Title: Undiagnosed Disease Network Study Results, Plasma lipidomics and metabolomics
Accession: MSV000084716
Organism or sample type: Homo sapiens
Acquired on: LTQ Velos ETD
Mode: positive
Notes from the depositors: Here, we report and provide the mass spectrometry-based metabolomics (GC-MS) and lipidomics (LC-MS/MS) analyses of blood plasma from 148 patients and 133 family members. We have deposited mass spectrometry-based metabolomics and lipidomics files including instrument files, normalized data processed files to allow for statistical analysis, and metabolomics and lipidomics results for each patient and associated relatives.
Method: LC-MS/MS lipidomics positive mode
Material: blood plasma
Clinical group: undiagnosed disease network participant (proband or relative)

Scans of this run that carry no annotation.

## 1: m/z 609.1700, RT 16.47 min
mz,intensity
163.0276,100
237.1035,82
387.1121,73
313.1255,62
311.1331,58
239.1326,43
385.0949,39
238.1150,34
386.1175,33
312.1597,31
165.0430,25
164.0640,22
132.9995,11
149.0397,6
281.1140,5
206.9963,5
505.0803,4
431.0843,4

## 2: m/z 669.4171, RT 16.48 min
mz,intensity
611.4525,100
651.4785,40
532.7360,20
553.3210,19
544.5457,16
609.4462,14
321.1243,13
237.1247,13
534.1894,13
495.3453,12
375.1770,11
445.9853,11
652.4122,10
473.2571,9
347.3214,9
363.0609,9
455.4642,9
483.7101,8
545.3313,8
564.1071,8
295.2484,7
610.6934,7
365.3784,7
660.2824,7
349.1094,7
358.4360,7
638.9797,7
447.1689,6

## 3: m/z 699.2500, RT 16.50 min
mz,intensity
682.0341,100
567.1593,62
639.5762,48
266.8734,43
662.9399,36
358.1362,29
311.1871,28
612.4213,28
478.3962,20
611.1759,18
598.0871,16
540.4679,13
447.3436,13
613.8804,12
211.1285,10
343.1877,6
371.1970,6
672.3107,6
638.4579,6
640.4790,5

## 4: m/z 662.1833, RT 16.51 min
mz,intensity
662.1836,100
239.0763,13
237.0795,5
240.0769,5
238.0805,5
241.0728,4
242.0730,1
315.0909,1
163.0598,1
313.0923,1

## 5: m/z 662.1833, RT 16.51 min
mz,intensity
613.1368,100
662.1763,55
612.2432,11
239.0899,7

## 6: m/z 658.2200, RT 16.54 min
mz,intensity
237.0796,100
239.0760,41
238.0801,31
163.0607,7
311.0986,5
313.0955,4

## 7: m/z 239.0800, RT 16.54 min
mz,intensity
221.1330,100
181.0732,63
208.1806,30
222.1323,23
89.0868,22
225.0933,21
132.9716,17
161.1441,16
179.1946,14
139.0263,11
137.1475,10
119.0469,8
177.0505,6

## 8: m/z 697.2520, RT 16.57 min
mz,intensity
638.5037,100
516.4232,95
517.5485,58
641.3069,40
637.2651,39
680.1191,29
568.6940,24
534.2484,20
492.2996,17
651.3577,17
297.3360,17
620.4149,17
442.2244,17
514.7565,16
572.3645,14
227.2516,14
597.3564,10
598.5042,8
493.0375,6
491.2720,5
602.2208,5
566.9597,4

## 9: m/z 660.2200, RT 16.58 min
mz,intensity
239.0759,100
237.0795,97
238.0801,51
240.0771,23
241.0723,12
163.0607,9
313.0960,9
165.0572,4

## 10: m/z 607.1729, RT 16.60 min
mz,intensity
163.0606,100
237.0795,62
281.0513,33
311.0983,23
149.0449,19
299.0620,17
181.0712,16
225.0431,16
221.0845,11
207.0331,6
341.0173,6
355.0708,5
297.0462,5
385.1175,4
147.0658,4

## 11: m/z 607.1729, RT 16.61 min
mz,intensity
237.0455,100
163.0037,83
311.0929,78
385.1189,77
132.9429,7
149.0312,5
281.1181,5
207.0431,5
429.1577,4

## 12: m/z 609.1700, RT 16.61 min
mz,intensity
163.0607,100
237.0796,44
165.0572,20
149.0449,17
239.0764,17
281.0513,16
181.0711,15
283.0486,15
225.0436,13
164.0601,13
311.0988,12
299.0627,10
313.0951,10
238.0793,10
301.0592,8
312.0986,7
221.0844,7
282.0512,6
300.0624,5
227.0396,5
207.0338,4
